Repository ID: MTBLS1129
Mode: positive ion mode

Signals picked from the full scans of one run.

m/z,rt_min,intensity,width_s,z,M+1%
394.753,10.61,1.5e4,2,1,36
771.613,10.61,1.5e4,2,-,-
594.485,10.61,1.4e4,2,-,-
331.843,10.61,1.4e4,2,-,-
385.276,10.61,1.3e4,2,-,-
422.760,10.61,1.2e4,2,-,-
343.788,10.61,1.2e4,2,-,-
361.271,10.61,1.1e4,2,-,-
223.987,10.61,1.0e4,6,-,-
780.064,10.61,1.0e4,1,-,-
142.983,10.61,1.0e4,1,-,-
380.772,10.61,1.0e4,1,-,-
753.540,10.61,1.0e4,1,-,-
450.731,10.61,9.7e3,2,-,-
384.788,10.61,9.6e3,3,-,-
370.748,10.61,9.1e3,2,-,-
360.850,10.61,8.8e3,2,-,-
199.951,10.61,8.4e3,2,-,-
293.177,10.61,8.0e3,2,-,-
464.348,10.61,7.3e3,3,-,-
799.519,10.61,7.1e3,2,-,-
424.268,10.61,6.9e3,2,-,-
345.209,10.61,6.6e3,2,-,-
435.768,10.61,6.5e3,3,-,-
794.074,10.61,6.2e3,1,-,-
303.218,10.61,6.1e3,2,-,-
485.731,10.61,6.0e3,2,-,-
520.333,10.61,5.8e3,2,-,-
532.375,10.61,5.7e3,2,-,-
490.365,10.61,5.5e3,2,-,-
294.160,10.61,5.5e3,2,-,-
391.772,10.61,3.2e4,2,-,-
247.891,10.61,3.1e4,7,-,-
603.533,10.61,2.2e4,3,1,48
100.956,10.61,2.0e4,3,-,-
577.517,10.61,1.8e4,3,1,34
143.979,10.61,1.6e4,2,-,-
575.500,10.61,1.5e4,3,1,49
605.554,10.61,1.5e4,3,1,54
702.538,10.61,1.5e4,2,-,-
242.913,10.61,1.4e4,3,-,-
391.277,10.61,1.4e4,2,-,-
601.517,10.61,1.3e4,3,1,39
477.756,10.61,1.2e4,2,-,-
749.522,10.61,9.5e3,2,-,-
463.261,10.61,9.3e3,2,-,-
265.900,10.61,8.2e3,5,-,-
625.514,10.61,8.2e3,3,-,-
629.544,10.61,8.1e3,3,-,-
716.516,10.61,8.1e3,2,-,-
407.250,10.61,7.9e3,2,-,-
599.501,10.61,7.8e3,3,-,-
472.234,10.61,7.0e3,2,-,-
173.928,10.61,6.8e3,9,-,-
339.289,10.61,5.7e3,2,-,-
480.722,10.61,5.1e3,3,-,-
287.888,10.62,1.9e4,2,-,-
627.531,10.62,1.8e4,3,1,45
605.544,10.62,1.7e4,3,-,-
347.817,10.62,1.5e4,8,-,-
335.165,10.62,1.3e4,2,-,-
407.755,10.62,1.3e4,2,2,59
167.984,10.62,1.0e4,3,-,-
471.721,10.62,9.3e3,2,-,-
303.884,10.62,8.7e3,7,-,-
925.509,10.62,5.0e3,3,-,-
493.234,10.62,4.6e3,2,-,-
165.986,10.62,4.0e4,3,-,-
163.990,10.62,3.0e4,2,-,-
138.994,10.62,1.4e4,2,-,-
135.990,10.62,6.2e3,4,-,-
327.199,10.62,5.8e3,1,-,-
369.350,10.63,3.0e4,4,-,-
124.956,10.63,1.8e4,5,-,-
126.970,10.63,1.3e4,6,-,-
943.397,10.63,1.1e4,1,-,-
163.097,10.63,1.1e4,8,-,-
99.512,10.63,1.1e4,5,-,-
941.391,10.63,7.3e3,1,-,-
108.960,10.63,6.1e3,6,-,-
969.408,10.63,5.0e3,1,-,-
241.884,10.63,3.2e4,3,-,-
90.507,10.63,2.8e4,5,-,-
174.954,10.63,2.7e4,3,-,-
225.911,10.63,2.7e4,3,1,18
140.996,10.63,1.3e4,2,-,-
186.955,10.63,1.1e4,6,-,-
238.940,10.63,1.0e4,2,-,-
176.952,10.63,8.0e3,2,-,-
231.138,10.63,7.7e3,4,-,-
117.958,10.63,6.6e3,6,-,-
184.984,10.63,5.4e3,8,-,-
189.114,10.63,5.1e3,4,-,-
213.888,10.63,4.7e3,2,-,-
131.928,10.64,3.2e4,3,-,-
133.927,10.64,1.3e4,3,-,-
91.504,10.64,1.2e4,5,-,-
278.891,10.64,1.1e4,6,-,-
197.915,10.64,8.9e3,3,-,-
272.933,10.64,8.8e3,9,-,-
